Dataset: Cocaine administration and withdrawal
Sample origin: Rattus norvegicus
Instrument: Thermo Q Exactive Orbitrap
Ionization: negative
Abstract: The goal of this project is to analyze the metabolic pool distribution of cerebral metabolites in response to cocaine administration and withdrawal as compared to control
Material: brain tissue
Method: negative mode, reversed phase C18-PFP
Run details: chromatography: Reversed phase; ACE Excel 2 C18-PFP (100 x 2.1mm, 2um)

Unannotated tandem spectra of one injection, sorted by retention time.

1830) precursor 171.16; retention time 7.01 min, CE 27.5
(171.01,100) | (127.03,26) | (152.98,15)
(126.01,8) | (124.97,6) | (139.13,5)
(151.84,4) | (114.97,3) | (149.86,2)
(154.11,2)

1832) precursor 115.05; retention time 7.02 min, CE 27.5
(114.91,100) | (96.87,3) | (70.94,1)

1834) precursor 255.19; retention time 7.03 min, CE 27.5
(236.93,100) | (255.24,34) | (246.26,23)
(236.04,18) | (237.74,14) | (211.05,9)
(244.98,8) | (243.11,8) | (149.06,7)
(192.14,6)

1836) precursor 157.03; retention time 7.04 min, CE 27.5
(157.11,100) | (112.95,9) | (139.00,7)
(84.93,2) | (111.09,1) | (127.97,1)
(98.93,1) | (111.96,1) | (137.84,1)
(141.09,1)

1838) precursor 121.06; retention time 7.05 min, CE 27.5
(120.91,100) | (77.04,5)

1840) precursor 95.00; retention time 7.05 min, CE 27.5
(94.89,100) | (94.21,14)

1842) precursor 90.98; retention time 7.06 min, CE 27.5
(90.99,100) | (71.00,4) | (88.91,4)
(59.07,3)

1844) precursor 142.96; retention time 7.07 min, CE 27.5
(143.04,100) | (99.02,7) | (124.89,6)
(114.08,1) | (97.04,1) | (113.01,1)
(57.91,1) | (83.06,1)

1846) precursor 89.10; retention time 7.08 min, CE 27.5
(88.98,100) | (87.95,15)

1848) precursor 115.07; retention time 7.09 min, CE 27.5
(114.95,100) | (70.88,1) | (96.94,1)

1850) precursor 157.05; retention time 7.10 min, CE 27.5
(157.04,100) | (112.97,11) | (138.91,6)
(100.99,2) | (124.79,1) | (127.04,1)
(97.20,1) | (113.86,1) | (70.94,1)
(112.12,1)

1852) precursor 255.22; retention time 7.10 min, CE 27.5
(237.13,100) | (255.19,85) | (236.31,41)
(246.88,21) | (245.72,20) | (210.83,10)
(195.16,9) | (199.23,4) | (146.14,4)
(214.82,4)

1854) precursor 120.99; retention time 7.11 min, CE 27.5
(120.93,100) | (77.03,3)

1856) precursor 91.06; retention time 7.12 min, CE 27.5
(90.95,100) | (71.05,7) | (58.86,5)
(88.96,3)

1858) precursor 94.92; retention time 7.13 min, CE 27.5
(94.86,100)

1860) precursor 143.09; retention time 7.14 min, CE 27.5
(142.99,100) | (98.87,7) | (125.03,6)
(113.79,2) | (112.95,1) | (97.01,1)
(83.09,1) | (71.06,1)

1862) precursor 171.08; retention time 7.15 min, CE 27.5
(171.18,100) | (127.08,32) | (153.15,18)
(152.21,8) | (126.45,5) | (140.98,4)
(125.11,4) | (108.97,3) | (163.09,3)
(153.92,3)

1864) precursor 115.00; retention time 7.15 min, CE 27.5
(115.02,100) | (70.89,2)

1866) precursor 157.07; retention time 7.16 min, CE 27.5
(157.03,100) | (139.04,6) | (113.14,4)
(112.49,3) | (137.85,3) | (98.93,2)
(111.14,2) | (101.00,2) | (127.12,1)
(97.95,1)

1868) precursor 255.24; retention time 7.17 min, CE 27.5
(236.90,100) | (254.94,46) | (246.18,37)
(235.90,22) | (246.90,16) | (237.73,16)
(210.83,12) | (232.84,6) | (183.20,4)
(209.86,3)

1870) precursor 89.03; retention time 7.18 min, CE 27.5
(88.92,100) | (87.91,12)

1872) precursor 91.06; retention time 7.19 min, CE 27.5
(90.94,100) | (70.92,8) | (58.99,5)
(88.99,4)

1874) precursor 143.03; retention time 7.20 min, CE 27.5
(142.98,100) | (124.95,4) | (99.05,3)
(114.01,1) | (80.96,1) | (87.07,1)
(96.90,1)

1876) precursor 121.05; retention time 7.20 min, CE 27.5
(121.03,100) | (77.07,4) | (92.98,1)

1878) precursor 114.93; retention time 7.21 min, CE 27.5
(114.95,100) | (96.96,1) | (70.92,1)

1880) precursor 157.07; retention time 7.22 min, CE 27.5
(157.03,100) | (112.86,7) | (139.12,6)
(138.39,1) | (111.18,1) | (114.12,1)
(87.06,1) | (128.96,1) | (127.98,1)
(100.86,1)

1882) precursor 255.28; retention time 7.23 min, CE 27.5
(236.93,100) | (246.87,31) | (255.15,31)
(211.03,24) | (238.04,22) | (245.88,16)
(236.26,15) | (244.95,11) | (150.81,8)
(193.20,4)

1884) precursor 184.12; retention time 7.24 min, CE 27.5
(165.05,100) | (139.05,86) | (140.98,58)
(167.06,54) | (88.99,44) | (101.17,30)
(140.03,27) | (93.08,23) | (155.11,21)
(109.02,20)

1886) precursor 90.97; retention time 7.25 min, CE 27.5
(90.93,100) | (71.03,10) | (59.08,7)
(88.93,4)

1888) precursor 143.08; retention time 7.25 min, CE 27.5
(143.14,100) | (99.02,3) | (125.00,3)
(115.01,3) | (100.06,2) | (86.75,2)
(97.18,1) | (71.05,1) | (123.88,1)
(79.97,1)

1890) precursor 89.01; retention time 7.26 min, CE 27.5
(88.89,100) | (87.86,9)

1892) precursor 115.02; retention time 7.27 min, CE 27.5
(114.93,100) | (70.95,2) | (97.02,1)
(86.88,1)

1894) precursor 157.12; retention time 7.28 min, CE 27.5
(157.09,100) | (138.82,7) | (113.10,3)
(100.89,3) | (70.89,2) | (98.94,2)
(114.20,2) | (128.02,2) | (85.09,1)
(148.89,1)

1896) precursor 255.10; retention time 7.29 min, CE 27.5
(236.93,100) | (254.87,49) | (246.39,20)
(245.22,16) | (211.04,15) | (223.11,8)
(241.83,8) | (191.56,6) | (197.15,6)
(209.87,5)

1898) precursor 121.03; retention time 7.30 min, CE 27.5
(121.04,100) | (76.92,6) | (101.03,1)

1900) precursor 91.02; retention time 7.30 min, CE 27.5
(91.03,100) | (70.89,6) | (59.03,5)
(88.97,3)

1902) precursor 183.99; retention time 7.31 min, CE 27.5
(165.07,100) | (139.05,79) | (89.06,25)
(100.85,22) | (109.08,22) | (166.11,14)
(56.83,9) | (147.00,9) | (124.95,9)
(137.22,8)

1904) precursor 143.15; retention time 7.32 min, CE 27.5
(143.05,100) | (124.99,6) | (98.96,5)
(125.83,1) | (58.94,1)

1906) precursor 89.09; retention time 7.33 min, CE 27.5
(88.87,100) | (87.98,12)

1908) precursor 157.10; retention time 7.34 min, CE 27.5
(156.94,100) | (113.02,12) | (139.09,4)
(111.23,3) | (112.02,2) | (97.02,1)
(78.91,1) | (95.87,1) | (100.89,1)
(71.06,1)

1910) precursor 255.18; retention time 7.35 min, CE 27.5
(236.68,100) | (211.07,14) | (245.97,13)
(254.90,12) | (246.82,12) | (234.12,11)
(237.98,6) | (212.17,4) | (241.72,3)
(181.73,3)

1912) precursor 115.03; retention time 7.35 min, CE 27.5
(114.92,100) | (97.04,1) | (87.01,1)

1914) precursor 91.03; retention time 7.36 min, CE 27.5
(90.91,100) | (71.03,10) | (58.94,7)
(88.97,3)

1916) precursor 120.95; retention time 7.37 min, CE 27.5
(120.88,100) | (76.82,5) | (77.91,1)

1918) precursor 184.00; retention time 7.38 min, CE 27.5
(165.07,100) | (139.06,92) | (89.04,51)
(125.01,41) | (165.97,24) | (56.97,18)
(140.08,17) | (100.86,12) | (175.50,11)
(141.05,11)

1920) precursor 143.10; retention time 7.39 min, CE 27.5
(142.98,100) | (99.01,6) | (124.97,5)
(112.88,2) | (96.94,1) | (115.11,1)
(112.00,1) | (100.86,1)

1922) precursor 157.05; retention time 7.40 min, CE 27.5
(157.05,100) | (139.13,6) | (112.91,5)
(128.95,1) | (95.00,1) | (111.89,1)
(87.08,1) | (84.93,1) | (99.07,1)

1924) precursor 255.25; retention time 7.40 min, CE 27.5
(236.94,100) | (255.23,19) | (237.97,15)
(233.44,9) | (235.98,8) | (246.28,7)
(228.18,5) | (246.98,5) | (169.62,5)
(210.87,3)

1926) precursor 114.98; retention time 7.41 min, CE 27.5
(114.91,100) | (71.07,2) | (96.98,2)
(95.96,1) | (86.94,1)

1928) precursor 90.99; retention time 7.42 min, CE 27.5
(90.93,100) | (70.98,6) | (58.99,4)
(88.94,3)

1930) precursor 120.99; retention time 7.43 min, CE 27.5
(120.87,100) | (76.88,3) | (93.02,2)
(101.10,1)

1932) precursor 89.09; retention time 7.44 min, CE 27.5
(88.93,100) | (88.04,14)

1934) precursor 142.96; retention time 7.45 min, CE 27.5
(143.01,100) | (125.03,4) | (99.00,3)
(97.07,2) | (113.57,1) | (114.93,1)
(83.06,1) | (98.10,1) | (101.99,1)
(124.08,1)

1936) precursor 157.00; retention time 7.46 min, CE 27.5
(157.13,100) | (112.95,6) | (139.03,6)
(128.99,4) | (71.15,1) | (100.99,1)
(111.99,1) | (95.03,1) | (138.06,1)
(127.03,1)

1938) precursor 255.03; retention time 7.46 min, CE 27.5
(236.84,100) | (255.01,48) | (210.83,18)
(237.92,11) | (245.98,5) | (232.11,3)
(241.93,2)

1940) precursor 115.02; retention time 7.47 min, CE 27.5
(114.98,100) | (71.03,1)

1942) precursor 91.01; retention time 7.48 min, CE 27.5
(90.92,100) | (70.88,8) | (89.15,5)
(59.02,4)

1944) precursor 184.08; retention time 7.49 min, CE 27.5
(165.00,100) | (139.05,83) | (88.88,63)
(100.96,24) | (139.98,21) | (111.99,18)
(97.02,15) | (124.96,12) | (141.05,11)
(122.09,11)

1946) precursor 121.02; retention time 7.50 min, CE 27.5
(120.91,100) | (77.02,3)
